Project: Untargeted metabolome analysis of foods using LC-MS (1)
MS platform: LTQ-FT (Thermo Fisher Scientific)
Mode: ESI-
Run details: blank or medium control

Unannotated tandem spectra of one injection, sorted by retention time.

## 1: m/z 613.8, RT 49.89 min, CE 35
over 30%:
433.3; 456.3; 488.1; 515.9; 541.2; 549.2; 568.0; 585.5; 589.5; 594.8; 596.8; 604.8
10 to 30%:
518.0; 523.2; 524.1; 526.2; 613.7

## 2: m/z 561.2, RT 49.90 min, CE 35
over 30%:
543.0
10 to 30%:
514.8; 515.5; 517.8; 551.7
up to 10%:
415.1; 435.6; 444.5; 460.3; 481.9; 484.1; 487.2; 514.0; 516.9; 529.0; 544.0; 552.5; 560.9

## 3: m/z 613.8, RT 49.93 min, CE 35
over 30%:
381.9; 478.2; 515.6; 519.5; 567.7; 578.3; 595.1; 596.0; 604.0; 604.7
10 to 30%:
250.2; 264.1; 369.0; 401.1; 433.3; 569.2; 570.5; 594.1

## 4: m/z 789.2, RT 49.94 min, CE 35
over 30%:
531.0; 647.8; 698.1; 719.2; 731.8; 752.9; 768.5; 771.2; 773.9
10 to 30%:
475.2; 691.5; 696.4; 699.3; 716.8

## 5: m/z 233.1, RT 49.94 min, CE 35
over 30%:
215.2
up to 10%:
233.2

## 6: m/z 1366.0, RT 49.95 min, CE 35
over 30%:
1046.6; 1206.6; 1335.1; 1347.4
10 to 30%:
1284.7

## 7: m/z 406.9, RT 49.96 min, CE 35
over 30%:
310.9; 389.2
10 to 30%:
293.1; 361.4
up to 10%:
139.2; 196.5; 215.0; 259.1; 276.3; 319.5; 339.5; 360.3; 362.7; 363.4; 398.4

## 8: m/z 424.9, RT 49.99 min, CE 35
over 30%:
363.3; 379.1; 407.1; 416.1
10 to 30%:
275.4; 279.0; 297.2; 319.2; 329.2; 339.5; 381.3; 388.0; 389.7; 397.1; 403.0
up to 10%:
219.9; 357.1; 408.8

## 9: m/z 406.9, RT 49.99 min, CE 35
over 30%:
311.0; 388.9
10 to 30%:
293.0; 361.3
up to 10%:
292.1; 333.1; 387.2; 390.0; 398.1

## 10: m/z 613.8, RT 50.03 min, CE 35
over 30%:
567.1; 595.4; 605.4
10 to 30%:
381.6; 384.0; 394.1; 497.8; 516.9; 517.9; 540.9; 545.7; 552.8; 568.0; 578.0; 596.1
up to 10%:
423.3; 521.0; 569.4

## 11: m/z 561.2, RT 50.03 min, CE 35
over 30%:
481.4; 530.2; 542.7; 543.3
10 to 30%:
192.0; 418.8; 514.4; 515.1; 517.0; 518.9; 525.0; 530.9; 544.3; 551.5; 560.9
up to 10%:
172.8; 283.2; 488.7

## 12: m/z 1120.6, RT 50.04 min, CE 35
over 30%:
990.1; 1068.8; 1077.0

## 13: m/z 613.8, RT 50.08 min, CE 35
over 30%:
545.3; 562.4; 566.8; 578.2; 590.4; 595.6; 596.4
10 to 30%:
325.2; 343.0; 401.1; 413.0; 476.1; 508.4; 517.2; 523.9; 539.1; 568.2; 605.3

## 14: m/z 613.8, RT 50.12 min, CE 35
over 30%:
458.8; 508.9; 552.9

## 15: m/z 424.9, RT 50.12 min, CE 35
over 30%:
378.6; 379.2; 380.6; 381.7; 405.1; 407.1; 415.5
10 to 30%:
321.0; 351.0; 388.9; 396.0; 397.1; 409.0; 410.1
up to 10%:
220.0; 295.0; 307.2; 346.2

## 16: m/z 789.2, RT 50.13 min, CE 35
over 30%:
703.8; 753.0; 762.0; 770.6; 788.9
10 to 30%:
606.9; 662.0; 664.6; 697.0
up to 10%:
772.0

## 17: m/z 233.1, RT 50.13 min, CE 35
over 30%:
215.0
up to 10%:
189.2; 217.3; 233.0

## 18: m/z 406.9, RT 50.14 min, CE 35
over 30%:
311.0; 389.1
10 to 30%:
292.9; 360.5; 361.2; 362.9
up to 10%:
364.6; 370.0; 370.9; 371.6; 390.0; 397.5; 407.1

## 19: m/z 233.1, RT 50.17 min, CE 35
over 30%:
215.1
up to 10%:
204.9; 217.3; 233.2

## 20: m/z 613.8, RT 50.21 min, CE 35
over 30%:
363.3; 590.2; 596.3; 610.1; 614.1
10 to 30%:
296.3; 322.2; 393.4; 525.8; 527.3; 535.3; 544.8; 557.1; 567.1; 568.1; 569.9; 581.3
up to 10%:
483.4

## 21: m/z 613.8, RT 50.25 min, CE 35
over 30%:
375.8

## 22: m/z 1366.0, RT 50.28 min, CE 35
over 30%:
1291.1

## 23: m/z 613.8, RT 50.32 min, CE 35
over 30%:
518.1; 528.1; 553.0; 557.2; 558.3; 576.9; 595.2; 596.0
10 to 30%:
290.0; 367.2; 385.2; 566.7; 569.3; 590.7; 593.3; 596.8; 597.9; 604.0

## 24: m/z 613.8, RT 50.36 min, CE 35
over 30%:
554.0; 568.0; 594.8; 595.8
10 to 30%:
228.1; 312.8; 427.1; 429.4; 448.2; 463.2; 517.5; 550.3; 567.2; 570.3; 591.4; 602.5; 605.1
up to 10%:
393.2

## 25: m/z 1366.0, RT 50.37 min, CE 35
over 30%:
1205.9; 1221.7; 1321.6; 1346.4
10 to 30%:
865.7

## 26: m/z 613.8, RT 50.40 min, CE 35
over 30%:
567.9; 581.9; 605.5
10 to 30%:
497.2; 551.8; 554.6; 561.9; 571.3; 572.3; 578.1; 591.6; 595.4
up to 10%:
341.5; 473.4; 541.0; 569.0; 590.8; 613.7

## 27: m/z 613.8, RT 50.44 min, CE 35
over 30%:
568.2; 595.1; 604.9
10 to 30%:
502.1; 570.0; 585.6; 591.4
up to 10%:
235.2; 456.9; 506.0; 513.9; 553.2; 554.1; 563.5; 564.1; 569.2; 588.8; 596.1

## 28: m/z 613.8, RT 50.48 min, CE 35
over 30%:
593.7; 595.2; 595.9
10 to 30%:
215.2; 329.2; 351.5; 500.0; 512.1; 541.9; 567.0; 568.1; 570.1; 577.8; 581.9; 585.1; 591.0; 604.2
up to 10%:
538.8

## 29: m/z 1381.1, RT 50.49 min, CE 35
over 30%:
1365.1
10 to 30%:
1363.7

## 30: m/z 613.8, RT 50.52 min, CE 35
over 30%:
412.2; 424.1; 428.3; 440.0; 469.3; 545.1; 567.4; 568.1; 570.1; 579.4; 590.0; 595.9; 599.0; 604.2
10 to 30%:
518.0; 550.4; 571.0; 594.1

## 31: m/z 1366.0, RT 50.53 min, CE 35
over 30%:
1206.0; 1347.3; 1365.6

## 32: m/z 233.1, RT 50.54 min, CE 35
over 30%:
215.2
up to 10%:
189.0

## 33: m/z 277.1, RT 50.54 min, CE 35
over 30%:
259.1
10 to 30%:
199.2; 215.1
up to 10%:
231.0; 233.1; 241.0; 246.6

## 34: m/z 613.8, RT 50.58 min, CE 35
over 30%:
313.8; 523.2; 523.9; 526.7; 550.0; 567.5; 570.0; 591.3; 595.0; 596.1
10 to 30%:
397.4; 426.0; 459.7; 553.1; 555.6; 568.2; 596.9; 604.8

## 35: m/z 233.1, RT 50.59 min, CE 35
over 30%:
215.1

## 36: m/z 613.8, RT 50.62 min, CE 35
over 30%:
280.0; 464.6; 467.1; 537.5; 542.5; 567.0; 567.7; 587.1; 595.4
10 to 30%:
313.1; 370.7; 510.0; 518.1; 523.8; 549.8; 575.3; 586.5; 613.7

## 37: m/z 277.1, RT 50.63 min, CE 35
over 30%:
259.2
10 to 30%:
199.2; 215.3; 241.2
up to 10%:
134.9; 233.1

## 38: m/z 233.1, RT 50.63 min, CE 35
over 30%:
215.1

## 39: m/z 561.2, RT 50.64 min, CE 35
over 30%:
255.1; 341.5; 468.9; 514.8; 543.4; 544.4; 547.0; 552.9
10 to 30%:
497.8; 515.8; 516.7; 518.8; 522.4; 525.1; 531.7; 532.6; 551.9
up to 10%:
355.4

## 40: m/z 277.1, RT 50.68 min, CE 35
over 30%:
259.1
up to 10%:
199.3; 215.1; 231.0; 241.1

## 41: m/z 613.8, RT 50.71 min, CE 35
over 30%:
387.3; 469.2; 529.1; 540.2; 567.1; 570.2; 576.5; 591.0; 594.3; 594.9; 596.4; 612.2
10 to 30%:
285.0; 329.2; 358.1; 461.0; 517.2; 552.2

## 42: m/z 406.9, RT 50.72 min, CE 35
over 30%:
310.9
10 to 30%:
259.1; 293.0; 360.1; 362.9; 371.3; 388.5
up to 10%:
187.2; 202.3; 263.2; 305.0; 352.3; 361.0; 369.2; 370.3; 375.0; 389.2

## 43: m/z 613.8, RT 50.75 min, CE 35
over 30%:
456.0; 528.8; 538.8; 567.2; 595.8; 604.0
10 to 30%:
342.5; 362.0; 403.0; 421.5; 449.0; 524.9; 546.1; 551.8; 565.4; 569.0; 577.4; 613.8

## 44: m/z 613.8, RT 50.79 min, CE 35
over 30%:
595.2; 596.4; 613.5
10 to 30%:
353.3; 469.0; 517.3; 561.0; 567.5; 569.8; 582.5; 592.1; 592.9; 594.2; 604.9
up to 10%:
279.1; 499.4; 525.1; 546.1

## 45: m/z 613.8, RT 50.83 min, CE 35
over 30%:
540.8; 546.0; 567.1; 568.3; 591.1; 594.9; 596.0; 613.9
10 to 30%:
464.9; 504.8; 515.1; 518.0; 536.3; 545.1; 570.4; 571.2; 586.4; 597.3

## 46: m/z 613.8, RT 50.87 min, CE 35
over 30%:
469.0; 481.5; 566.5; 567.5; 570.5; 579.1; 595.1; 609.5
10 to 30%:
268.3; 498.2; 536.9; 538.8; 544.9; 545.6; 551.3; 557.5; 596.2; 604.8

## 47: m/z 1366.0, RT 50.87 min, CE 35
over 30%:
1206.1; 1307.3; 1351.7

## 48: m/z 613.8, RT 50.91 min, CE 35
over 30%:
411.2; 550.3; 571.4; 595.5
10 to 30%:
187.3; 423.1; 465.1; 538.3; 545.7; 563.3; 566.8; 567.4; 569.3
up to 10%:
514.2; 568.3

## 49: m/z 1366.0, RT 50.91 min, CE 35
over 30%:
1106.0; 1280.3; 1329.8

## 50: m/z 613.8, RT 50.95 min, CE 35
over 30%:
483.1; 551.4; 567.9; 581.6; 595.8
10 to 30%:
381.0; 388.6; 422.4; 472.8; 507.4; 518.1; 528.2; 533.2; 540.7; 566.9; 569.5; 577.5; 604.0

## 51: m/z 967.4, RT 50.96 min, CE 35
over 30%:
806.6; 880.8; 930.8; 949.0; 967.5
10 to 30%:
496.2

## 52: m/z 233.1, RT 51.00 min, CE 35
over 30%:
215.1
up to 10%:
233.1

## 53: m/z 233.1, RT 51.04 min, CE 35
over 30%:
215.2

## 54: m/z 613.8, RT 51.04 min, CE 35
over 30%:
433.2; 541.5; 551.7; 556.5; 566.8; 568.4; 570.1; 571.0; 578.0; 595.9; 597.0; 604.4
10 to 30%:
495.1; 499.1; 531.0; 537.7; 544.9; 583.3

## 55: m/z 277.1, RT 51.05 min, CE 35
over 30%:
259.2
10 to 30%:
215.3
up to 10%:
199.2; 231.3; 233.0; 235.1; 241.2; 243.0

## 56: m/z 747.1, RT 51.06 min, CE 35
over 30%:
406.9; 410.2; 412.5; 487.3; 618.3; 650.9; 655.5; 683.2; 684.1; 702.0; 703.0; 728.7; 738.6
10 to 30%:
514.6; 657.1

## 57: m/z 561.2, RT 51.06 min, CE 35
over 30%:
415.2; 501.2; 515.2; 518.0; 542.9; 544.0
10 to 30%:
343.1; 479.8; 538.9; 539.7; 561.0

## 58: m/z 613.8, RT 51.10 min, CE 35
over 30%:
417.2; 568.0; 596.0
10 to 30%:
397.3; 428.4; 456.3; 511.9; 517.1; 524.1; 526.2; 550.3; 551.6; 552.3; 567.1; 569.1; 595.1; 604.6; 613.8

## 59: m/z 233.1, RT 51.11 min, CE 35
over 30%:
215.1
up to 10%:
233.2

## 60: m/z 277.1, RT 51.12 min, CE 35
over 30%:
259.2
up to 10%:
179.1; 215.1; 233.1; 241.3

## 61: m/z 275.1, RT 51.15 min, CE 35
over 30%:
257.2
10 to 30%:
239.2
up to 10%:
241.1

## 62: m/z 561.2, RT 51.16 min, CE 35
over 30%:
501.1; 515.0; 515.9; 524.8; 529.0; 542.6; 543.7; 552.9
10 to 30%:
455.2; 465.1; 492.8; 497.0; 512.5; 516.8; 525.9; 527.8; 531.4; 533.8

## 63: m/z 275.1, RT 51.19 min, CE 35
over 30%:
239.2; 257.2

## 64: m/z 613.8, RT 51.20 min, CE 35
over 30%:
476.9; 518.0; 555.4; 556.3; 568.2; 569.4; 570.3; 581.9; 587.6; 594.4; 595.1; 596.8
10 to 30%:
429.6; 504.4; 549.4; 586.3; 595.7; 604.9

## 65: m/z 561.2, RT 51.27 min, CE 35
over 30%:
515.1; 531.4; 543.1
10 to 30%:
241.3; 357.4; 493.0; 505.3; 512.5; 529.6; 532.4; 540.9; 552.3
up to 10%:
465.2; 476.3; 481.8; 516.1; 544.1; 560.9

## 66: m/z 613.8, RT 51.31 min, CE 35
over 30%:
570.8; 594.9; 596.1; 600.3; 604.5
10 to 30%:
425.1; 469.0; 521.3; 551.2; 567.6; 569.6; 576.9
up to 10%:
439.5; 468.2; 482.3; 498.0; 499.1; 597.0

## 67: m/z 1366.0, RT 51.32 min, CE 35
over 30%:
1357.0

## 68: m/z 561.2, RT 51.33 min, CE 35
over 30%:
492.7; 515.0; 516.8; 528.9; 538.0; 542.9; 544.2
10 to 30%:
316.4; 427.3; 428.4; 440.6; 475.3; 514.2; 515.7; 533.2; 559.0
up to 10%:
269.1; 560.9

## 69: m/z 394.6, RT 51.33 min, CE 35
over 30%:
309.0; 348.1; 349.1; 350.9; 358.1; 377.0; 380.1
10 to 30%:
165.0; 312.8; 331.1; 332.3; 335.0; 337.5; 357.2; 371.7; 373.4; 385.3; 388.6

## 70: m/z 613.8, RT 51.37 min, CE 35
over 30%:
567.0; 595.8; 596.4
10 to 30%:
253.4; 411.1; 427.0; 481.0; 490.9; 517.6; 539.1; 556.4; 569.5; 584.9; 595.1
up to 10%:
557.9; 577.7

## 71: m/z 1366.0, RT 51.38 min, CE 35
over 30%:
1133.8; 1165.1; 1206.0

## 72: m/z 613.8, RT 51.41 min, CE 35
over 30%:
348.3; 508.1; 512.5; 551.0; 567.0; 578.1; 594.3; 595.3; 596.8
10 to 30%:
240.9; 357.0; 385.8; 556.6; 568.2; 569.8; 571.4; 576.9; 585.5

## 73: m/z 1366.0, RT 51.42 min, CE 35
over 30%:
718.3; 1277.6

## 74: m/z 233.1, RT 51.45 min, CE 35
over 30%:
215.1
up to 10%:
233.2
